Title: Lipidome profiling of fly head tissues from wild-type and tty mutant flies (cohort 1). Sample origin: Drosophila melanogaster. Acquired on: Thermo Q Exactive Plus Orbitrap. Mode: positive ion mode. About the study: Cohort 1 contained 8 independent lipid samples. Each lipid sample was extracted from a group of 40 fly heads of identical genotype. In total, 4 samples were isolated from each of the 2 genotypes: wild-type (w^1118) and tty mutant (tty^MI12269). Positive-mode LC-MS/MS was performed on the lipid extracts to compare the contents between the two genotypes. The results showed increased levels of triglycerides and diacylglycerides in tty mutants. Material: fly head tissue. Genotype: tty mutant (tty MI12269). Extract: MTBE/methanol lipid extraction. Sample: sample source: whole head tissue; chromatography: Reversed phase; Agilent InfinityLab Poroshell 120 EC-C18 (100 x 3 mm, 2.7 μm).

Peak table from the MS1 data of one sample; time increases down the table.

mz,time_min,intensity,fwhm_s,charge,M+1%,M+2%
338.342,9.91,1.2e5,21,-,-,-
374.363,9.91,1.2e5,15,-,-,-
367.225,9.91,1.1e5,13,1,22,-
348.196,9.91,6.1e4,11,-,-,-
420.332,9.92,1.5e5,13,-,-,-
347.299,9.93,1.2e5,11,-,-,-
309.240,9.93,1.2e5,15,-,-,-
303.232,9.93,6.4e4,17,-,-,-
554.176,9.93,1.0e5,12,-,-,-
356.352,9.93,6.9e4,17,1,25,-
460.342,9.94,7.0e4,13,1,31,-
355.070,9.95,8.7e4,15,1,35,-
476.337,9.95,7.8e4,14,-,-,-
316.235,9.96,7.8e4,13,-,-,-
317.269,9.97,1.7e5,16,-,-,-
339.251,9.97,1.5e5,15,1,25,-
630.374,9.97,7.1e4,17,-,-,-
608.392,9.98,4.2e5,18,1,41,-
393.334,9.98,1.3e5,12,-,-,-
540.447,9.98,9.7e4,17,1,40,-
440.314,9.98,8.6e4,12,1,29,-
332.258,9.98,6.9e4,13,-,-,-
468.309,9.99,4.2e5,22,1,27,-
315.232,9.99,3.3e5,15,-,-,-
350.327,9.99,1.6e5,18,-,-,-
371.352,9.99,1.3e5,13,1,30,-
333.300,9.99,1.1e5,18,1,22,-
560.431,9.99,7.3e4,27,-,-,-
468.290,9.99,6.3e4,8,1,35,-
530.457,10.01,6.5e4,10,-,-,-
489.336,10.03,1.5e5,10,-,-,-
511.318,10.03,9.5e4,11,-,-,-
676.454,10.03,7.7e4,20,-,-,-
516.442,10.04,6.3e4,11,1,37,-
446.363,10.06,1.4e5,12,-,-,-
539.352,10.06,8.1e4,11,-,-,-
686.358,10.06,9.9e4,12,-,-,-
474.394,10.06,7.3e4,10,-,-,-
435.232,10.06,6.3e4,10,1,34,-
435.371,10.06,6.3e4,11,1,36,-
302.245,10.06,6.2e4,12,-,-,-
364.357,10.06,5.8e4,11,1,29,-
390.313,10.07,6.2e5,13,1,34,31
353.341,10.07,2.7e5,17,1,25,-
412.295,10.07,1.6e5,11,1,22,32
369.336,10.07,1.5e5,13,1,27,-
454.389,10.07,1.5e5,14,1,27,-
351.326,10.08,1.3e5,13,1,30,-
386.363,10.10,1.3e5,13,1,26,-
670.326,10.10,8.2e4,11,-,-,-
329.190,10.10,6.3e4,24,-,-,-
337.274,10.11,4.6e5,18,-,-,-
328.285,10.11,8.1e4,11,1,22,-
313.159,10.11,7.7e4,12,-,-,-
770.452,10.11,6.0e4,18,1,40,-
378.206,10.11,5.8e4,8,-,-,-
634.408,10.12,2.0e5,20,-,-,-
318.300,10.12,1.4e5,12,1,24,-
496.421,10.12,1.4e5,16,-,-,-
340.285,10.12,8.7e4,12,-,-,-
756.436,10.14,6.7e4,12,1,40,-
355.340,10.15,6.9e4,8,-,-,-
315.253,10.16,2.0e5,13,-,-,-
331.205,10.16,1.0e5,11,-,-,-
349.235,10.17,2.3e5,12,1,16,-
697.382,10.17,8.8e4,11,-,-,-
646.320,10.17,8.6e4,4,-,-,-
635.411,10.17,7.6e4,17,-,-,-
669.350,10.18,2.0e5,14,1,24,-
375.305,10.18,1.8e5,42,-,-,-
658.313,10.18,1.0e5,7,-,-,-
525.157,10.18,7.2e4,4,1,49,-
710.394,10.19,6.8e5,12,1,38,14
972.481,10.19,5.6e5,7,2,105,-
697.363,10.19,4.3e5,13,1,45,12
852.354,10.19,3.5e5,15,1,63,-
581.243,10.19,1.1e5,11,-,-,-
977.436,10.19,1.1e5,8,2,114,-
670.824,10.19,7.1e4,8,2,96,-
330.198,10.19,7.0e4,11,1,32,-
752.441,10.19,6.6e4,11,1,61,-
370.368,10.19,6.1e4,15,-,-,-
976.463,10.19,6.0e4,7,-,-,-
659.788,10.19,2.9e5,9,1,13,-
974.958,10.19,1.9e5,7,2,101,-
695.358,10.19,1.6e5,12,1,29,-
353.187,10.19,1.3e5,12,-,-,-
369.161,10.19,8.9e4,10,-,-,-
645.819,10.19,8.8e4,7,-,-,-
974.487,10.20,7.0e4,8,-,-,-
657.311,10.21,6.1e5,10,2,42,-
668.347,10.21,5.4e5,14,-,-,-
973.986,10.21,1.6e5,7,-,-,-
741.435,10.21,1.4e5,11,-,-,-
658.343,10.21,7.2e4,11,-,-,-
581.230,10.21,6.4e4,10,-,-,-
376.308,10.21,6.2e4,42,-,-,-
515.351,10.22,2.5e5,13,-,-,-
696.378,10.22,2.2e5,14,-,-,-
1013.564,10.22,1.4e5,9,1,64,20
338.277,10.22,1.1e5,15,-,-,-
727.419,10.22,1.1e5,11,-,-,-
975.962,10.22,1.0e5,7,-,-,-
300.290,10.22,9.3e4,12,-,-,-
854.360,10.22,7.7e4,15,-,-,-
398.307,10.22,7.2e4,19,-,-,-
744.264,10.23,1.0e5,13,-,-,-
664.390,10.23,8.0e4,11,1,41,-
934.357,10.23,6.6e4,17,1,58,-
383.352,10.23,5.9e4,8,-,-,-
741.290,10.23,5.8e4,8,-,-,-
373.314,10.24,3.9e5,11,1,11,-
562.374,10.24,1.5e5,10,1,35,-
335.222,10.24,1.0e5,21,-,-,-
899.399,10.24,6.1e4,13,-,-,-
516.355,10.25,8.7e4,10,-,-,-
378.269,10.25,2.6e5,18,-,-,-
309.276,10.26,2.8e5,12,1,21,-
537.333,10.26,1.7e5,11,1,27,-
393.240,10.26,1.3e5,11,1,29,-
452.394,10.27,1.5e5,18,-,-,-
304.321,10.27,1.3e5,11,-,-,-
898.396,10.27,9.7e4,13,-,-,-
385.288,10.27,8.3e4,10,-,-,-
343.284,10.29,6.7e4,16,-,-,-
525.375,10.30,2.5e5,11,-,-,-
376.342,10.30,1.3e5,17,-,-,-
383.331,10.30,8.7e4,16,1,35,-
307.274,10.31,9.5e4,15,-,-,-
451.318,10.32,2.7e5,23,-,-,-
546.353,10.32,9.1e4,13,-,-,-
311.164,10.32,1.1e5,10,1,29,-
530.457,10.32,8.8e4,13,1,44,-
669.332,10.32,8.5e4,12,-,-,-
375.310,10.32,6.2e4,10,-,-,-
354.337,10.33,2.3e5,27,-,-,-
516.441,10.33,1.1e5,15,-,-,-
442.389,10.33,1.1e5,15,-,-,-
330.300,10.33,8.6e4,20,-,-,-
892.561,10.33,7.8e4,8,1,51,-
408.368,10.34,1.5e5,17,1,25,-
412.329,10.35,1.4e5,26,-,-,-
452.322,10.35,8.1e4,26,-,-,-
425.341,10.35,6.2e4,12,-,-,-
444.355,10.36,9.5e4,11,1,17,-
499.339,10.37,1.9e5,11,1,29,-
505.473,10.37,1.9e5,20,1,38,-
305.248,10.38,1.2e5,15,1,23,-
443.352,10.38,3.2e5,11,-,-,-
399.326,10.40,5.8e4,22,-,-,-
648.424,10.41,7.6e4,15,1,40,-
394.345,10.43,7.4e4,13,-,-,-
326.305,10.44,6.1e4,14,-,-,-
445.331,10.44,2.5e5,15,-,-,-
526.288,10.44,1.8e5,13,1,27,-
408.360,10.44,7.7e4,12,-,-,-
708.416,10.51,9.4e4,14,-,-,-
638.337,10.51,8.3e4,12,1,37,-
332.280,10.51,7.7e4,16,-,-,-
446.335,10.51,7.2e4,15,-,-,-
317.248,10.51,6.3e4,50,-,-,-
666.369,10.51,5.9e4,15,-,-,-
542.371,10.51,1.7e5,12,-,-,-
411.304,10.51,1.3e5,11,-,-,-
503.290,10.53,5.9e4,13,-,-,-
410.313,10.54,5.8e4,16,-,-,-
541.367,10.55,5.6e5,11,-,-,-
563.349,10.55,2.7e5,12,1,31,-
467.313,10.55,2.5e5,17,-,-,-
317.188,10.56,1.2e5,11,-,-,-
427.321,10.57,4.5e5,29,1,31,5
462.357,10.57,1.9e5,11,1,30,-
369.240,10.57,9.4e4,12,-,-,-
320.259,10.57,7.0e4,13,-,-,-
379.262,10.57,6.4e4,13,-,-,-
348.311,10.57,6.0e5,12,1,21,-
327.337,10.57,1.8e5,13,1,23,-
323.196,10.57,1.6e5,10,1,18,-
722.431,10.57,9.9e4,13,1,39,-
706.401,10.57,9.6e4,11,1,39,-
643.293,10.57,7.5e4,12,-,-,-
374.307,10.58,8.0e4,13,-,-,-
348.275,10.59,1.4e5,13,1,19,-
367.336,10.59,1.4e5,24,-,-,-
399.136,10.59,8.8e4,12,1,29,-
468.317,10.59,6.5e4,18,-,-,-
304.261,10.60,6.1e5,15,1,19,-
343.169,10.60,5.5e5,11,-,-,-
328.178,10.60,3.2e5,11,1,13,-
362.183,10.60,1.4e5,10,-,-,-
508.340,10.60,9.1e4,11,-,-,-
313.159,10.61,6.0e4,11,-,-,-
329.190,10.62,9.6e4,10,1,27,-
383.162,10.63,1.2e5,11,1,27,-
431.352,10.63,8.5e4,13,1,31,-
353.151,10.63,6.6e4,10,1,27,-
395.331,10.63,6.1e5,12,1,33,-
361.180,10.63,5.2e5,11,-,-,-
377.320,10.63,2.3e5,14,1,33,-
344.173,10.63,1.5e5,10,-,-,-
309.164,10.63,1.2e5,10,-,-,-
349.237,10.64,2.4e5,13,-,-,-
331.169,10.64,8.3e4,12,1,34,-
465.298,10.67,1.3e5,16,-,-,-
404.159,10.69,7.6e4,11,-,-,-
314.305,10.70,9.5e4,16,1,23,-
320.316,10.70,9.1e4,13,1,22,-
303.289,10.72,2.0e5,13,1,20,-
358.332,10.73,6.9e4,23,-,-,-
381.370,10.76,2.5e5,11,-,-,-
309.279,10.76,1.2e5,18,1,23,-
458.411,10.76,7.1e4,12,-,-,-
365.347,10.76,6.5e4,12,-,-,-
339.289,10.76,5.9e5,17,1,27,3
386.326,10.76,2.5e5,12,-,-,-
518.477,10.76,1.4e5,13,1,17,-
342.300,10.76,6.5e4,13,1,24,-
395.256,10.77,7.3e4,14,-,-,-
402.358,10.78,9.4e4,13,1,28,-
517.473,10.79,3.8e5,14,-,-,-
364.344,10.79,2.8e5,11,-,-,-
379.336,10.79,2.6e5,25,1,32,-
368.425,10.79,8.6e4,12,1,28,-
346.333,10.79,8.2e4,26,1,26,-
326.305,10.80,1.6e5,11,1,24,-
636.424,10.80,1.4e5,17,-,-,-
425.305,10.80,9.7e4,24,1,38,-
400.323,10.80,8.5e4,12,1,23,-
449.303,10.80,6.7e4,16,1,37,-
337.271,10.82,6.6e4,19,-,-,-
424.415,10.82,6.0e4,14,1,31,-
346.295,10.83,5.9e4,27,-,-,-
327.289,10.84,1.2e5,21,-,-,-
381.352,10.85,1.2e5,27,1,35,-
490.327,10.86,5.7e5,13,1,27,4
308.295,10.88,1.8e5,12,1,20,-
387.304,10.88,1.6e5,11,1,26,-
512.309,10.88,1.4e5,13,1,25,-
367.282,10.88,9.4e4,19,-,-,-
517.367,10.89,5.3e5,12,1,34,4
539.349,10.89,3.1e5,11,-,-,-
345.300,10.89,1.4e5,17,-,-,-
474.435,10.91,1.7e5,11,1,19,-
482.421,10.91,1.0e5,14,1,32,-
459.416,10.92,9.7e4,11,-,-,-
540.353,10.92,9.4e4,11,1,16,-
362.326,10.92,6.2e4,20,-,-,-
408.309,10.93,5.7e5,12,1,34,-
487.447,10.93,3.6e5,10,1,31,5
378.358,10.93,7.0e4,16,-,-,-
323.295,10.95,1.6e5,16,1,27,-
424.283,10.95,1.1e5,10,1,23,-
327.326,10.95,1.1e5,15,-,-,-
361.331,10.96,8.1e4,12,-,-,-
533.504,11.03,1.5e5,15,1,36,-
443.352,11.03,1.4e5,11,1,34,-
725.414,11.03,7.0e4,11,-,-,-
605.452,11.05,7.6e4,10,1,43,-
565.365,11.06,3.3e5,12,1,29,6
360.311,11.06,1.8e5,12,1,22,-
413.320,11.06,1.7e5,12,-,-,-
724.411,11.06,1.7e5,10,-,-,-
543.383,11.07,6.4e5,12,1,35,6
328.321,11.07,1.6e5,13,-,-,-
395.389,11.07,6.1e4,18,1,38,-
319.204,11.08,1.7e5,13,-,-,-
337.167,11.08,9.3e4,11,-,-,-
416.337,11.08,8.5e4,11,1,26,-
572.353,11.08,8.0e4,11,1,48,-
531.489,11.09,6.6e5,13,1,36,6
325.212,11.09,4.3e5,13,1,22,-
512.395,11.09,6.2e4,10,1,33,-
365.266,11.09,5.8e4,10,-,-,-
330.113,11.10,1.2e5,11,1,25,-
305.245,11.10,9.9e4,9,-,-,-
301.293,11.10,6.5e4,11,-,-,-
337.307,11.11,9.9e4,16,1,24,-
436.264,11.11,9.7e4,11,1,45,-
319.263,11.12,7.8e4,13,-,-,-
464.295,11.13,2.9e5,11,1,37,8
441.219,11.13,1.4e5,11,1,36,-
300.290,11.13,1.3e5,11,-,-,-
506.342,11.13,9.1e4,11,1,49,-
420.240,11.14,6.2e5,11,1,17,-
441.300,11.14,6.1e4,13,-,-,-
459.347,11.15,1.2e5,15,1,34,-
433.308,11.15,5.8e4,11,-,-,-
417.369,11.17,9.5e4,11,-,-,-
473.432,11.18,6.2e5,12,-,-,-
431.385,11.18,6.1e5,13,1,27,4
519.489,11.18,5.3e5,13,1,36,-
393.315,11.18,4.6e5,24,1,31,-
365.320,11.18,1.5e5,12,-,-,-
350.306,11.18,1.4e5,12,1,24,-
498.431,11.18,1.4e5,11,-,-,-
470.421,11.18,1.0e5,14,-,-,-
341.269,11.18,9.7e4,11,1,25,-
488.451,11.18,9.5e4,10,-,-,-
512.447,11.18,9.5e4,12,-,-,-
317.305,11.19,5.9e4,12,-,-,-
360.347,11.21,2.0e5,16,-,-,-
539.295,11.22,6.4e4,15,1,45,-
423.344,11.25,7.5e4,14,-,-,-
351.323,11.26,4.7e5,12,1,22,-
436.400,11.26,9.6e4,16,-,-,-
379.368,11.26,8.9e4,14,-,-,-
623.448,11.26,7.6e4,19,1,23,-
346.368,11.27,3.2e5,12,1,23,-
510.356,11.27,1.3e5,11,1,28,-
622.444,11.28,2.0e5,20,-,-,-
418.389,11.30,7.0e4,14,-,-,-
923.324,11.31,3.1e5,11,1,64,-
434.376,11.31,2.1e5,11,-,-,-
577.434,11.31,8.2e4,13,-,-,-
500.386,11.31,7.6e4,12,1,31,-
992.328,11.31,5.8e4,6,1,64,-
376.308,11.32,1.2e5,21,-,-,-
436.373,11.32,6.9e4,11,-,-,-
317.284,11.32,6.6e4,18,-,-,-
958.457,11.33,2.4e5,9,1,62,20
399.326,11.33,7.0e4,16,-,-,-
925.331,11.34,6.2e4,12,-,-,-
435.379,11.34,6.2e4,8,-,-,-
375.305,11.34,4.3e5,22,-,-,-
413.297,11.34,1.6e5,11,-,-,-
943.421,11.34,1.3e5,8,1,47,-
335.331,11.35,4.6e5,13,1,25,-
315.232,11.35,2.9e5,10,1,20,-
916.410,11.35,2.3e5,12,1,70,-
383.352,11.35,2.3e5,15,1,27,-
356.292,11.35,2.1e5,16,-,-,-
688.500,11.35,1.8e5,15,-,-,-
526.410,11.35,1.4e5,14,1,32,-
342.337,11.35,1.0e5,33,1,25,-
989.498,11.35,7.2e4,10,-,-,-
372.311,11.35,7.2e4,11,-,-,-
693.455,11.35,6.4e4,12,-,-,-
902.896,11.36,6.2e5,9,-,-,-
904.872,11.36,4.0e5,9,2,127,-
907.851,11.36,2.4e5,9,1,35,-
317.320,11.36,2.2e5,11,1,28,-
412.303,11.36,1.1e5,12,-,-,-
830.482,11.36,8.4e4,22,-,-,-
373.305,11.36,7.1e4,10,-,-,-
944.444,11.36,6.9e4,12,1,68,-
486.371,11.36,6.6e4,12,-,-,-
306.277,11.37,1.2e5,16,1,24,-
371.308,11.38,1.9e5,11,-,-,-
910.359,11.38,8.3e4,12,-,-,-
689.503,11.38,7.3e4,13,-,-,-
411.300,11.39,4.4e5,12,-,-,-
903.899,11.39,1.5e5,9,-,-,-
312.317,11.39,1.4e5,10,-,-,-
399.266,11.39,8.4e4,12,1,31,-
582.413,11.39,8.0e4,16,1,39,-
332.258,11.39,8.0e4,10,-,-,-
569.436,11.39,7.7e4,13,-,-,-
343.284,11.40,1.9e5,11,1,25,-
365.266,11.40,9.9e4,12,-,-,-
341.353,11.40,6.9e4,11,-,-,-
1003.608,11.41,2.6e5,12,2,113,-
355.368,11.41,2.5e5,12,1,28,-
488.446,11.41,1.2e5,15,-,-,-
335.256,11.41,1.1e5,9,-,-,-
1005.113,11.41,9.6e4,11,2,66,-
302.215,11.41,7.2e4,14,-,-,-
609.050,11.41,6.8e4,10,-,-,-
903.555,11.42,5.8e5,11,1,59,9
478.178,11.42,3.2e5,12,1,33,-
365.136,11.42,2.2e5,19,1,24,-
905.060,11.42,1.4e5,9,-,-,-
1103.660,11.42,1.3e5,9,2,140,-
741.785,11.42,9.1e4,9,3,147,-
798.565,11.42,8.4e4,15,-,-,-
383.331,11.42,7.1e4,13,-,-,-
676.086,11.42,6.5e4,6,-,-,-
348.266,11.42,6.3e4,8,-,-,-
906.535,11.42,5.9e4,10,-,-,-
365.302,11.42,5.8e4,26,-,-,-
402.339,11.43,4.0e5,9,1,26,-
407.294,11.43,1.5e5,9,-,-,-
675.417,11.43,1.3e5,11,-,-,-
608.381,11.43,1.1e5,5,-,-,-
1194.721,11.43,9.6e4,10,-,-,-
619.614,11.43,9.2e4,8,1,44,-
705.927,11.43,7.4e4,7,-,-,-
1105.165,11.43,7.2e4,8,-,-,-
580.397,11.43,6.1e4,12,-,-,-
595.386,11.44,6.8e4,6,-,-,-
675.752,11.45,7.7e4,12,-,-,-
480.175,11.45,7.3e4,11,-,-,-
904.057,11.46,5.5e5,12,-,-,-
1193.718,11.46,1.3e5,8,-,-,-
546.508,11.46,1.1e5,15,-,-,-
808.486,11.46,8.7e4,8,3,86,-
355.216,11.46,7.8e4,12,-,-,-
494.832,11.46,7.2e4,9,-,-,-
705.456,11.46,7.0e4,12,-,-,-
397.271,11.46,6.5e4,15,-,-,-
993.612,11.46,3.8e5,11,1,55,20
